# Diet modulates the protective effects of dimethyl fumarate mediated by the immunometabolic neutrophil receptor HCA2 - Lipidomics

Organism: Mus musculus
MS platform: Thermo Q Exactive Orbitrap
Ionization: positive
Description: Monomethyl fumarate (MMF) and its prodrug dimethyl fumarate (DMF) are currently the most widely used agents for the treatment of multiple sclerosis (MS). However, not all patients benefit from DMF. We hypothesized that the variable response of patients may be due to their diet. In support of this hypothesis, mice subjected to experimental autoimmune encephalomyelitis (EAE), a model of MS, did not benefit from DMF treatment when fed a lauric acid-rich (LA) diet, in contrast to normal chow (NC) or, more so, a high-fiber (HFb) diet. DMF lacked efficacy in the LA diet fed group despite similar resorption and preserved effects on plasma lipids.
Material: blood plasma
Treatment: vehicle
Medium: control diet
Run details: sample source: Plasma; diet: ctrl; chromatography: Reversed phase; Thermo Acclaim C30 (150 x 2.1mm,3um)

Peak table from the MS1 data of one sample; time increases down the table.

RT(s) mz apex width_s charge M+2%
71 760.4555 5.3e7 16 2 -
71 716.4299 4.3e7 8 2 -
71 782.4677 4.0e7 9 1 -
71 557.0076 3.9e7 6 3 -
71 738.9446 3.6e7 6 - -
71 672.4041 3.5e7 16 - -
71 542.3321 3.4e7 6 3 -
71 571.6824 3.3e7 6 3 -
71 804.4810 2.8e7 11 2 -
71 650.3911 2.5e7 20 - -
71 586.3573 2.2e7 6 3 -
71 527.6574 2.2e7 6 3 -
71 826.4934 1.7e7 19 2 -
71 848.5069 1.6e7 9 2 -
71 512.9817 1.6e7 6 3 -
71 751.9408 1.4e7 7 2 -
74 694.4168 3.7e7 20 2 -
74 718.9073 1.9e7 10 2 -
74 770.9200 1.7e7 12 - -
74 696.8948 1.6e7 12 2 -
74 784.9473 1.6e7 12 2 -
74 814.9456 1.3e7 15 2 -
74 739.4458 1.3e7 8 - -
74 748.9066 1.3e7 15 2 -
74 792.9321 1.2e7 15 2 -
74 806.9596 1.1e7 15 2 -
74 704.8814 1.1e7 12 2 -
76 773.3970 9.0e7 12 2 -
76 795.4098 8.9e7 12 2 -
76 721.3844 7.5e7 12 2 -
76 839.4357 7.5e7 12 2 -
76 817.4225 7.4e7 12 2 -
76 765.4101 6.6e7 12 2 -
76 861.4485 6.5e7 10 2 -
76 787.4229 6.1e7 12 2 -
76 707.3585 5.8e7 12 2 -
76 677.3587 5.2e7 12 2 -
76 809.4357 5.0e7 12 2 -
76 685.3455 4.7e7 10 2 -
76 825.4097 4.3e7 7 2 -
76 883.4621 4.2e7 12 2 -
76 781.3837 3.9e7 7 2 -
76 759.3709 3.8e7 7 2 -
76 803.3962 3.8e7 7 2 -
76 655.3456 3.6e7 12 2 -
76 847.4220 3.4e7 7 2 -
76 737.3580 3.4e7 10 2 -
76 875.4746 3.3e7 12 2 -
76 905.4751 3.0e7 12 2 -
76 715.3453 2.9e7 7 2 -
76 897.4873 2.6e7 10 2 -
76 869.4356 2.5e7 7 2 -
76 633.3326 2.3e7 10 2 -
76 927.4880 2.0e7 10 2 -
76 611.3196 1.8e7 10 - -
76 641.3194 1.8e7 10 2 -
76 693.3325 1.7e7 7 - -
76 891.9506 1.6e7 7 2 -
76 949.5005 1.6e7 10 2 -
76 740.9204 1.5e7 10 2 -
76 762.9334 1.5e7 12 2 -
76 726.8936 1.4e7 12 2 -
76 913.4624 1.4e7 10 2 -
76 941.5139 1.4e7 10 2 -
76 935.4739 1.3e7 7 2 -
76 971.5129 1.3e7 7 1 -
76 674.8814 1.3e7 10 2 -
76 1287.7014 1.2e7 15 1 -
79 751.3840 9.1e7 12 2 -
79 729.3711 8.2e7 12 2 -
79 743.3974 7.4e7 12 2 -
79 699.3716 5.3e7 12 2 -
79 831.4487 5.1e7 12 2 -
79 853.4614 4.6e7 10 2 -
79 663.3326 4.2e7 10 2 -
79 671.3196 1.6e7 12 2 -
79 919.5011 1.5e7 10 2 -
79 1215.6227 1.4e7 10 1 -
79 1375.7552 1.3e7 15 1 -
79 1435.7536 1.3e7 10 - -
79 1155.6250 1.2e7 12 - -
79 1259.6480 1.2e7 10 1 -
79 1303.6769 1.2e7 10 1 -
79 1391.7264 1.2e7 10 1 27
79 1331.7303 1.1e7 10 1 -
79 1347.7034 1.1e7 10 1 -
84 337.0593 1.2e7 12 - -
86 315.0774 2.4e7 18 1 -
86 293.0956 1.4e7 14 - -
101 279.1143 5.7e7 11 1 5
130 542.3210 3.6e7 11 1 6
136 518.3212 4.4e7 14 1 5
139 468.3057 2.2e7 12 1 5
144 590.3184 2.5e7 14 1 5
147 568.3369 3.7e8 11 1 6
147 494.3216 1.0e8 11 1 5
147 1135.6664 1.6e7 11 - -
149 1111.6659 3.0e7 12 1 21
149 566.3191 1.8e7 17 1 -
149 1109.6494 1.6e7 12 1 -
